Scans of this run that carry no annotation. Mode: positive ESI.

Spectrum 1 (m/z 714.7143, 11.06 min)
mass,I
714.717,999
711.804,480
711.470,441
712.139,329
712.473,170
711.135,94
711.703,68
696.798,66
697.130,62
712.809,57
700.205,54
667.784,53
667.442,52
711.953,46

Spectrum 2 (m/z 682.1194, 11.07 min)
mass,I
682.120,999
678.692,350
678.942,267
678.441,249
679.192,90
679.439,59
662.438,49
663.430,47
662.772,45
662.098,45
678.187,42
648.098,37
663.932,33
648.430,29

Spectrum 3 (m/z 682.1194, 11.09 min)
mass,I
682.120,999
678.692,350
678.941,242
678.442,234
679.191,137
679.444,60
678.192,47
662.436,40
663.677,39
662.104,36
663.436,32
667.438,32
648.101,29
663.935,24

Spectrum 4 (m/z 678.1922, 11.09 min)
mass,I
678.194,999
674.691,74
648.427,52
674.938,51
648.098,38
663.686,27
648.769,26
675.654,25
675.192,25
663.931,23
674.445,22
675.441,21
664.189,19
663.422,18

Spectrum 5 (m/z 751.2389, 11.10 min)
mass,I
751.239,999
714.715,188
714.966,148
714.463,140
749.494,128
731.153,122
748.459,120
749.161,118
715.218,109
730.820,93
748.967,89
747.966,80
748.220,80
748.706,80

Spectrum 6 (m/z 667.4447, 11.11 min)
mass,I
667.444,999
648.099,129
648.432,114
648.768,55
649.102,25
663.935,14
643.089,11
642.755,10
647.763,10
664.436,9
647.427,9
664.182,9
226.947,9
649.439,8

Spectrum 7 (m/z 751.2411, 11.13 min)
mass,I
751.240,999
714.715,186
714.967,154
749.488,111
714.465,111
731.154,109
730.822,88
748.461,87
725.473,84
715.217,83
748.219,79
748.959,78
725.810,67
748.836,63

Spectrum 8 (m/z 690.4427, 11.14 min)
mass,I
667.447,999
667.781,983
668.117,672
666.776,347
667.111,325
668.450,304
668.781,131
648.099,73
677.942,66
678.442,59
648.433,55
678.191,45
688.208,36
688.698,32

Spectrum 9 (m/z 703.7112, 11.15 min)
mass,I
703.711,999
700.471,881
700.806,613
700.138,507
682.458,315
701.141,309
682.122,282
226.947,277
682.792,175
701.474,154
689.198,93
689.458,89
700.206,82
683.124,78

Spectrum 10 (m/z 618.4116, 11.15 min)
mass,I
618.411,999
539.996,103
616.150,95
615.412,92
615.904,83
615.084,72
616.401,42
614.745,35
615.659,33
616.651,32
477.979,30
475.981,24
558.014,21
455.980,19

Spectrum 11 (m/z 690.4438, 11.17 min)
mass,I
667.782,999
667.447,971
668.115,645
668.451,326
666.777,222
667.112,213
668.784,122
677.948,46
678.445,42
678.197,38
669.121,34
648.432,27
688.215,27

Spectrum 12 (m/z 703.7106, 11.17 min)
mass,I
703.711,999
700.473,694
700.806,479
700.139,417
701.139,320
682.123,281
226.947,250
701.471,200
682.457,200
682.793,131
701.799,96
689.203,74
700.707,70
683.125,69

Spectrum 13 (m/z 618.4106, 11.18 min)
mass,I
618.412,999
616.157,94
615.084,74
615.907,66
615.413,63
539.997,51
616.406,47
614.749,34
615.656,33
477.986,25
616.653,22
558.011,18
614.416,18
413.975,12

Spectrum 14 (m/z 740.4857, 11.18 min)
mass,I
740.485,999
703.960,148
703.714,120
725.976,103
738.463,102
703.460,95
725.723,92
716.139,92
737.455,88
725.474,86
726.223,82
716.477,77
738.210,75
736.965,69

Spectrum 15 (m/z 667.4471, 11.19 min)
mass,I
667.447,999
648.435,9
648.101,8

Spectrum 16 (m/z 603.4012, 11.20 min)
mass,I
603.403,999
265.957,31
226.948,24
129.985,22
158.962,16
584.049,16
601.397,14
601.643,13
601.887,10
584.385,9
197.972,8
589.389,7
585.051,6
600.889,6

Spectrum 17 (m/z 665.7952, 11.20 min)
mass,I
663.440,999
663.191,779
663.693,775
662.936,628
663.937,409
662.773,330
226.948,288
648.099,257
662.440,246
663.111,220
389.243,218
664.181,215
447.288,210
648.438,198

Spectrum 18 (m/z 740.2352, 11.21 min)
mass,I
740.236,999
703.964,112
703.713,100
716.481,89
716.147,88
737.473,86
738.209,72
737.220,72
703.464,67
704.215,66
716.814,66
738.460,62
725.723,60
737.959,57

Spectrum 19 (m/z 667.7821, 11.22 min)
mass,I
667.782,999
667.447,911
668.117,667
666.776,92
667.110,88
667.188,27
666.937,22
667.942,8
667.265,6

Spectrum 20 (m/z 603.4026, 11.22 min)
mass,I
603.402,999
265.957,20
226.946,13
129.985,12
601.387,8
158.959,7
197.969,7

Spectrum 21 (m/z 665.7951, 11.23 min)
mass,I
663.439,999
663.191,776
662.938,643
663.688,572
662.770,524
662.435,387
663.111,334
663.938,301
447.287,233
226.946,209
664.221,180
664.182,177
175.132,174
496.325,150

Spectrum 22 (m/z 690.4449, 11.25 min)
mass,I
667.784,999
667.448,960
668.117,659
668.452,310
668.786,105
667.112,57
666.776,57
669.122,37
686.789,25
687.459,23
687.126,23

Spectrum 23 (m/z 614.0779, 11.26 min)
mass,I
614.079,999
612.399,65
612.148,21
611.887,11
611.391,11
226.950,10
611.321,9

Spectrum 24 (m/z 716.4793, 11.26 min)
mass,I
714.720,999
714.970,987
716.480,768
714.469,763
667.782,624
668.117,530
667.447,345
703.963,269
668.453,241
703.716,226
703.462,225
668.786,100
704.211,97
696.459,63

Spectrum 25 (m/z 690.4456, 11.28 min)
mass,I
667.783,999
667.449,906
668.118,687
668.451,309
668.786,118
687.128,58
686.794,57
666.778,45
687.462,40
667.112,38
669.119,29

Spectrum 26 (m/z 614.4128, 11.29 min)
mass,I
614.415,999
612.400,96
612.901,88
612.654,75
612.140,17
158.960,15
226.945,11
157.118,10

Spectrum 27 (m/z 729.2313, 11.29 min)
mass,I
729.231,999
685.429,356
726.147,215
725.812,195
686.432,190
726.478,165
714.720,161
714.971,153
726.226,141
725.477,126
714.467,114
725.974,98
715.218,95
715.472,83

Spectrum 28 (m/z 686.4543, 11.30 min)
mass,I
667.450,999
667.785,962
668.120,578
686.451,513
668.453,207
682.795,62
683.131,51
667.192,50
668.789,49
666.943,42
667.690,40
666.781,33
683.458,31
667.110,31

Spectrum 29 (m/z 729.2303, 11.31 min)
mass,I
685.429,999
729.233,620
686.432,552
687.436,138
725.816,107
726.476,107
726.148,104
714.971,87
714.721,72
726.228,67
714.470,64
725.977,61
725.479,60
725.729,42

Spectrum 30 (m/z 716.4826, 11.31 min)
mass,I
716.483,999
667.785,669
714.971,649
714.720,591
714.471,489
668.117,470
667.449,314
703.714,274
668.454,245
703.963,203
703.463,178
704.216,112
668.785,90
714.830,48

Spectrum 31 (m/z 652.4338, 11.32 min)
mass,I
652.436,999
648.769,86
603.738,71
604.076,58
648.920,50
649.176,46
649.432,45
649.113,43
117.089,36
649.677,29
226.948,27
603.400,25
649.928,24
157.121,22

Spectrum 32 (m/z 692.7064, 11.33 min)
mass,I
667.784,999
667.450,818
668.119,600
668.454,304
692.709,195
668.788,90
667.110,27
666.776,21
669.124,21

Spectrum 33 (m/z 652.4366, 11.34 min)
mass,I
652.437,999
649.434,75
648.921,50
604.073,48
648.775,35
649.106,34
649.167,29
226.948,26
603.737,26
648.445,24
649.673,22
649.926,20
603.401,20
649.773,18

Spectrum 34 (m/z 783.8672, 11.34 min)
mass,I
783.868,999
765.754,222
766.007,172
765.508,168
764.189,88
766.256,87
780.526,84
764.526,80
765.257,67
765.011,66
780.186,62
764.855,56
766.514,40
779.855,38

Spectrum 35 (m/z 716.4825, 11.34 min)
mass,I
716.482,999
667.784,555
714.972,500
714.722,482
668.118,376
714.469,369
703.712,258
703.968,240
703.465,215
667.450,209
668.453,186
704.215,136
704.466,71
668.793,51

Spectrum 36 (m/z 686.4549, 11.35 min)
mass,I
686.454,999
667.450,772
667.786,755
668.119,434
668.454,140
668.792,50
667.191,46
662.444,41
666.939,37
662.107,30
667.692,29
667.113,28
666.783,27
682.790,23

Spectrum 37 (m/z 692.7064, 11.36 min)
mass,I
667.784,999
667.451,829
668.119,621
692.709,286
668.453,249
668.788,102
667.112,26
669.124,25

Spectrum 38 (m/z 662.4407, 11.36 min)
mass,I
662.442,999
495.262,254
551.324,195
438.283,166
409.264,157
467.305,145
496.324,116
607.387,105
117.089,103
525.347,100
660.177,92
447.290,92
380.243,90
389.248,89

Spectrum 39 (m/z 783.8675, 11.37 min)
mass,I
783.869,999
765.757,181
765.507,177
766.010,170
766.258,99
780.520,62
765.260,61
764.523,59
780.189,58
764.183,53
766.506,45
765.014,40
765.180,40
780.023,34

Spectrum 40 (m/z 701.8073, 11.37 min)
mass,I
701.807,999
226.949,188
700.139,141
667.444,91
700.216,86
699.463,71
699.717,65
682.194,60
699.967,60
681.448,56
682.456,46
667.783,41
681.788,37
158.963,34

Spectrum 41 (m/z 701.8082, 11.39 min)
mass,I
701.807,999
226.948,185
700.142,110
699.968,86
699.714,86
667.453,67
699.466,66
700.217,65
682.456,48
682.196,44
681.948,42
667.784,35
158.963,33
681.443,28

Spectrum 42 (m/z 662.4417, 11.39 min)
mass,I
662.442,999
495.263,210
551.325,149
660.185,139
409.265,135
467.307,135
389.248,109
447.288,106
438.285,102
496.328,93
607.387,91
660.431,90
525.348,83
380.244,82

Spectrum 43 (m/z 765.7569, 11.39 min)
mass,I
765.757,999
764.187,725
729.233,241
729.483,166
728.987,127
729.736,103
763.727,74
751.492,57
729.987,56
226.949,51
751.250,50
763.485,48
762.974,47
745.164,46

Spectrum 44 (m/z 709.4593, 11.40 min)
mass,I
687.133,999
686.797,968
687.467,602
686.461,591
686.126,548
692.708,468
692.958,406
667.451,361
667.786,289
693.209,287
692.459,282
687.802,267
693.460,178
668.123,146

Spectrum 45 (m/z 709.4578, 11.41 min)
mass,I
687.133,999
686.799,959
687.469,702
686.125,539
686.462,519
692.711,344
692.958,324
687.800,312
692.459,232
667.451,217
693.209,215
667.788,194
693.462,143
688.137,140

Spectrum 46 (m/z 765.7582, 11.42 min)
mass,I
765.758,999
764.187,665
729.233,260
729.484,223
728.981,172
729.732,107
763.482,78
729.980,77
763.728,71
754.499,62
754.255,56
226.949,50
751.484,47
763.976,46

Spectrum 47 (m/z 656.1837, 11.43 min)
mass,I
656.186,999
652.774,596
653.109,315
652.440,198
653.440,123
652.683,100
652.934,91
653.179,83
637.432,77
467.304,69
637.763,68
633.427,54
389.247,51
633.763,40

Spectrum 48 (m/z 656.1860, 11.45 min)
mass,I
656.186,999
652.774,430
653.110,231
652.439,142
653.443,141
637.763,106
652.690,100
637.428,96
633.433,82
652.934,63
633.763,58
634.102,45
638.091,36
652.101,32

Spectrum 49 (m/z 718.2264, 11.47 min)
mass,I
718.228,999
716.148,616
716.484,611
715.813,307
715.477,282
703.717,137
703.968,101
704.219,99
703.461,88
714.970,71
714.720,71
686.798,57
226.947,55
716.271,52

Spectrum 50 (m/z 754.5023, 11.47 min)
mass,I
754.503,999
750.840,221
740.239,189
718.229,171
718.477,159
740.491,158
751.179,135
751.504,128
730.494,116
739.991,115
717.978,110
752.484,107
740.735,98
718.729,96

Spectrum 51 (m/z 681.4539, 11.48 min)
mass,I
681.453,999
678.200,171
467.309,157
678.450,153
667.446,142
438.287,137
679.450,129
677.952,126
380.242,121
409.265,113
117.090,111
186.122,110
667.196,106
447.287,101

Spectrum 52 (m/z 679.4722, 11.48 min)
mass,I
677.950,999
677.454,627
438.285,500
677.708,432
676.790,378
380.245,347
467.305,315
677.206,315
447.290,292
676.953,292
409.263,280
175.132,272
117.091,269
663.189,269

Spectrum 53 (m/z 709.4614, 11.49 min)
mass,I
687.134,999
686.801,971
687.469,735
687.803,355
686.130,146
686.463,137
692.962,128
692.711,122
688.139,119
693.212,81
692.461,77
707.469,64
707.219,60
707.958,44

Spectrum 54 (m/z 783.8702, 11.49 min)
mass,I
783.871,999
765.756,125
766.008,119
765.509,103
780.523,72
780.269,53
780.195,53
766.261,51
780.021,43
766.507,34
780.770,32
765.264,27
754.754,25
781.501,22

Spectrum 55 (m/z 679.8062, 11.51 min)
mass,I
677.949,999
677.455,744
678.199,709
389.248,621
380.242,553
467.308,539
496.330,528
525.347,524
117.090,510
677.707,495
677.200,482
438.284,462
409.266,453
660.435,403

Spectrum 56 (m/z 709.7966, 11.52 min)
mass,I
687.135,999
686.800,933
687.469,680
687.804,353
688.138,119
686.130,89
686.463,88
692.710,77
707.469,67
692.961,65
707.222,56
692.460,53
706.969,49
707.722,45

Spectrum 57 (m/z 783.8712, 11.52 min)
mass,I
783.872,999
765.759,108
766.011,96
780.522,86
765.510,84
766.259,55
780.275,51
780.020,37
780.194,34
766.509,30
780.767,26
754.748,26
754.507,24
781.018,20

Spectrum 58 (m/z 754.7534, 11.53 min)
mass,I
754.753,999
718.231,162
718.480,137
717.975,123
751.180,106
751.512,87
730.493,84
752.976,72
752.724,68
752.483,65
687.136,65
740.493,61
740.239,60
686.799,56

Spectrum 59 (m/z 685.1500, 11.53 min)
mass,I
681.953,999
681.704,932
682.204,661
682.457,375
681.453,320
682.709,174
682.127,165
681.795,129
667.447,102
682.954,86
682.797,62
667.187,47
667.794,44
682.621,43

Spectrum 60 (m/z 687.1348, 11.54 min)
mass,I
687.135,999
667.451,5

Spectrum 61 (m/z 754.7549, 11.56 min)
mass,I
754.754,999
718.231,159
718.480,140
751.179,127
687.137,105
751.507,88
752.482,76
686.802,74
717.980,69
750.838,67
735.499,64
687.470,64
718.729,61
752.726,54

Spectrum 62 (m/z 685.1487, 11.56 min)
mass,I
681.954,999
681.703,964
682.206,617
682.457,471
681.453,353
682.126,236
681.795,215
682.705,112
682.953,79
682.795,72
682.029,56
447.290,48
667.449,47
409.264,45

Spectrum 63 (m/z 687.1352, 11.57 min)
mass,I
687.135,999
686.801,903
687.470,666
686.463,38
686.128,32

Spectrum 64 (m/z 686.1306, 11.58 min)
mass,I
686.129,999
682.456,145
682.709,123
682.207,78
682.798,75
667.451,64
682.952,63
467.307,58
684.442,56
667.190,53
667.787,52
679.462,52
681.855,47
389.249,46

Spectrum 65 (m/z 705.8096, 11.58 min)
mass,I
687.135,999
686.802,920
687.470,553
705.811,225
687.805,215
702.145,105
702.480,81
226.950,80
688.137,61
703.969,58
703.469,48
703.724,47
702.815,41
692.964,33

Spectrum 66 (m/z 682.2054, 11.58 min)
mass,I
682.205,999
409.265,207
438.285,202
496.830,202
496.331,185
467.306,183
447.290,175
380.243,164
389.250,157
117.091,132
409.768,130
525.352,128
554.369,123
467.807,119

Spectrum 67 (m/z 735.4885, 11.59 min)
mass,I
687.135,999
686.800,678
687.471,586
718.230,542
718.478,481
717.979,417
687.804,316
718.730,282
718.981,168
732.733,106
688.135,102
732.988,87
732.488,87
733.230,86

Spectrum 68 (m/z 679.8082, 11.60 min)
mass,I
409.264,999
467.308,971
438.288,778
496.329,729
447.290,728
677.702,719
389.248,688
677.451,679
380.247,572
117.090,552
525.351,540
677.957,533
678.203,514
467.809,498

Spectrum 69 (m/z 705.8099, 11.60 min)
mass,I
687.136,999
686.801,920
687.470,601
705.813,352
687.806,232
226.950,95
702.145,85
688.140,70
702.482,64
703.720,54
703.968,48
703.467,40
686.466,40
692.712,35

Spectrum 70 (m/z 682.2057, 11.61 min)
mass,I
682.206,999
467.308,256
438.286,244
496.328,208
409.266,199
380.247,192
447.291,175
389.248,166
525.351,165
117.089,154
554.368,151
409.768,134
505.332,132
175.132,126

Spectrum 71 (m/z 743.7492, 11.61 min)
mass,I
743.746,999
687.135,575
686.802,530
687.470,278
729.237,265
729.485,249
719.825,198
719.493,179
728.988,171
740.491,171
729.736,155
720.160,142
687.804,133
740.246,125

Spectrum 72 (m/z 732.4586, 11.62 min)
mass,I
729.237,999
729.485,939
687.135,819
686.802,750
729.738,593
718.229,573
718.483,497
730.493,488
728.987,470
687.469,467
717.977,417
729.989,339
730.827,327
718.732,324

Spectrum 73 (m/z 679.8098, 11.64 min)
mass,I
438.286,999
467.311,944
677.707,879
677.456,763
677.959,729
409.267,685
447.296,661
389.251,619
525.348,616
496.330,604
351.225,602
380.244,587
678.202,557
117.090,509

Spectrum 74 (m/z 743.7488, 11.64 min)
mass,I
743.748,999
687.136,365
686.803,300
687.468,221
729.240,188
729.485,167
719.832,166
728.986,156
740.488,133
720.159,132
720.495,119
721.160,118
719.491,113
687.806,107

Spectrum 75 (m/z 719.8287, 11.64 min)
mass,I
718.230,999
717.980,703
719.827,277
717.734,114
717.482,82
707.224,46
707.472,46
686.803,45
706.969,41
687.135,35
716.481,23
699.968,23
687.477,22
717.866,21

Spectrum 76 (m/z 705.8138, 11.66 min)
mass,I
687.138,999
686.803,954
705.813,820
687.472,615
687.806,231
226.951,90
688.138,56
681.795,40
681.461,38
702.149,37
703.720,33
703.467,32
702.479,31
682.131,29

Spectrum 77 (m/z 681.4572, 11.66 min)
mass,I
681.457,999
438.288,94
467.309,90
409.267,81
496.329,78
389.249,74
380.247,73
447.292,69
525.355,55
677.957,53
117.090,51
678.207,48
467.811,48
313.200,47

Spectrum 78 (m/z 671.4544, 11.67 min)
mass,I
671.455,999
668.127,160
623.093,152
622.754,98
668.455,97
667.786,96
265.961,80
226.951,72
623.425,71
656.189,58
623.763,40
655.954,39
158.965,38
652.181,35

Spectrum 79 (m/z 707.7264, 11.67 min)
mass,I
687.137,999
686.803,918
705.813,855
706.149,802
705.478,704
687.472,636
687.807,298
707.725,141
688.139,107
688.473,33
686.459,20

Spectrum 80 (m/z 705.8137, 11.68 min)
mass,I
687.138,999
705.814,955
686.804,874
687.473,555
687.807,209
226.950,98
681.461,52
688.137,51
681.796,50
682.130,27
702.150,26
703.470,25
703.724,24
703.969,24

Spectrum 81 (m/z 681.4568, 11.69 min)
mass,I
681.458,999
438.288,90
409.267,82
467.311,81
496.330,77
447.295,65
525.349,62
380.245,60
389.251,54
117.090,51
175.133,43
677.958,41
679.459,39
496.831,37

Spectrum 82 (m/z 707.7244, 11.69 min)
mass,I
706.149,999
705.813,877
687.138,754
705.480,752
686.804,683
687.472,485
687.807,212
707.725,163
688.141,88
681.797,20
688.468,20

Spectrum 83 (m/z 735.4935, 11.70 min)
mass,I
735.500,999
687.136,873
718.232,627
686.804,602
718.482,538
687.471,505
732.740,473
732.992,463
717.981,444
732.491,367
718.733,299
733.238,256
687.804,249
718.978,165

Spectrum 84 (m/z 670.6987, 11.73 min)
mass,I
670.703,999
667.791,346
667.453,317
668.131,152
265.961,86
668.465,81
622.760,61
623.093,58
667.202,55
668.784,53
226.950,46
656.191,45
158.965,43
623.427,36

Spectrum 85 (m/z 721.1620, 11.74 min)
mass,I
718.233,999
718.483,906
721.162,845
717.984,701
718.734,540
719.494,539
718.982,257
707.228,217
707.475,188
706.978,171
719.234,146
717.738,127
707.725,119
707.974,62

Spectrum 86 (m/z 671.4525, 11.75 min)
mass,I
671.455,999
265.962,163
668.128,144
226.951,133
667.787,89
623.089,86
668.456,78
622.763,52
669.951,51
652.686,49
653.119,48
158.964,42
669.902,41
623.424,35

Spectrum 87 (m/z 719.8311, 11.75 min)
mass,I
718.232,999
717.982,729
719.831,374
707.228,176
717.735,176
707.477,135
717.489,103
706.976,89
707.731,71
226.951,43
699.722,38
716.482,34
716.276,29
707.975,28

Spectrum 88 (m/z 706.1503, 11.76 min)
mass,I
706.151,999
686.805,173
687.138,172
687.474,103
226.951,50
687.809,46
688.137,14
681.795,14
681.458,12
158.964,12
688.716,11
682.132,11
703.719,9
703.464,8

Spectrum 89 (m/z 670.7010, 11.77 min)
mass,I
670.701,999
667.459,243
667.793,185
668.126,131
226.951,106
667.205,91
668.458,70
623.095,54
622.761,53
265.961,47
667.127,43
652.432,34
667.945,34
656.198,33

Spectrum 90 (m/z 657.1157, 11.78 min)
mass,I
657.116,999
653.784,135
653.451,111
655.441,104
654.124,60
655.203,40
654.945,36
641.431,33
655.614,30
654.453,28
311.290,23
640.924,21
653.123,19
623.087,16

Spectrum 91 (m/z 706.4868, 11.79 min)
mass,I
706.487,999
687.141,94
686.806,90
687.476,43
226.951,23
687.808,22
681.458,10
688.142,8
681.795,6
682.135,6
158.964,6
688.709,6
688.470,6
703.719,6

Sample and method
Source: Mus musculus
Instrument: impact
Preparation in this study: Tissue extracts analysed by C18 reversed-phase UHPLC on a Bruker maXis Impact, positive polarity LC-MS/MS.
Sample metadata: treatment: Candida colonization; method: C18 RP-UHPLC positive maXis Impact; material: vagina
Tags: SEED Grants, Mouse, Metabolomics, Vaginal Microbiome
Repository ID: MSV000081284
